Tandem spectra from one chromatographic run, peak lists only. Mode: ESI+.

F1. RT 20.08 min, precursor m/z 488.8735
124.0849 (3)
146.9999 (5)
158.9665 (24)
176.0652 (8)
181.0867 (4)
191.1088 (3)
204.9856 (4)
216.9233 (11)
218.9199 (3)
226.9518 (18)
251.0325 (5)
288.9886 (3)
305.0007 (5)
419.3180 (3)
444.3555 (5)
446.3397 (5)
487.2861 (6)
487.3611 (100)

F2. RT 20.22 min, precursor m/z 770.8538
158.9661 (8)
216.9189 (2)
226.9504 (100)
227.9524 (5)
228.9575 (4)
234.8925 (2)
266.9819 (2)
294.9342 (5)
362.9236 (29)
430.9153 (12)

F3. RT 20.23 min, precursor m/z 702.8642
158.9644 (20)
159.9658 (2)
216.9232 (2)
226.9512 (100)
227.9541 (5)
294.9359 (7)
362.9238 (14)
430.9104 (8)
699.5126 (3)
700.4901 (3)

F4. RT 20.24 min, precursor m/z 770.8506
158.9634 (18)
226.9509 (100)
227.9540 (4)
294.9457 (6)
362.9234 (26)
377.2501 (2)
430.9106 (11)
431.9183 (3)
498.8910 (2)

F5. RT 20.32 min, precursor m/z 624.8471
158.9641 (8)
216.9247 (14)
226.9529 (14)
373.9624 (2)
393.9717 (3)
413.9833 (4)
455.9818 (3)
540.0043 (12)
622.0302 (100)
623.0319 (17)

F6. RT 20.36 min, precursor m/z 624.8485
158.9638 (7)
216.9241 (9)
218.9192 (3)
226.9525 (12)
289.9395 (2)
393.9733 (2)
455.9807 (3)
475.9962 (2)
477.9999 (4)
540.0064 (11)
558.0219 (5)
622.0294 (100)
623.0344 (18)

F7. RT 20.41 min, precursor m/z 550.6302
140.0654 (7)
158.9640 (4)
164.9956 (6)
193.0138 (6)
211.0185 (3)
215.0618 (3)
216.9225 (6)
218.9156 (3)
226.9468 (4)
254.2810 (3)
266.1189 (4)
268.2642 (4)
282.2798 (4)
286.0808 (3)
296.2599 (5)
296.2870 (10)
305.1359 (3)
550.6270 (100)

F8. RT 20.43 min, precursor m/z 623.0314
140.0693 (9)
204.9728 (7)
269.9422 (6)
289.9420 (7)
291.9360 (7)
310.9906 (6)
351.9622 (8)
393.9719 (24)
413.9826 (11)
415.9714 (15)
455.9860 (17)
475.9915 (26)
477.9871 (37)
540.0053 (88)
541.0121 (18)
558.0158 (32)
602.0197 (6)
623.0316 (100)

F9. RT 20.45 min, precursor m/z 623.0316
287.9422 (7)
289.9492 (10)
309.9504 (7)
331.9544 (14)
353.9637 (8)
393.9706 (20)
395.9628 (8)
413.9780 (9)
415.9722 (14)
455.9966 (18)
457.9819 (10)
475.9920 (27)
477.0011 (7)
477.9887 (40)
540.0033 (91)
541.0101 (8)
558.0170 (36)
623.0323 (100)

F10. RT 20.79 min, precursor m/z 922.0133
139.0552 (8)
226.9509 (6)
301.0932 (6)
494.0506 (8)
528.8187 (5)
539.7062 (7)
622.0322 (17)
701.3478 (7)
751.7899 (6)
755.0672 (7)
793.5500 (6)
802.7232 (7)
804.9146 (6)
811.7006 (6)
811.9077 (7)
850.6418 (7)
884.8888 (5)
922.0146 (100)

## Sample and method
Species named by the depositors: Colostethus panamansis
Instrument: maXis
Medium: R2A broth
Extract: ethyl acetate
Setting: ventral skin
Data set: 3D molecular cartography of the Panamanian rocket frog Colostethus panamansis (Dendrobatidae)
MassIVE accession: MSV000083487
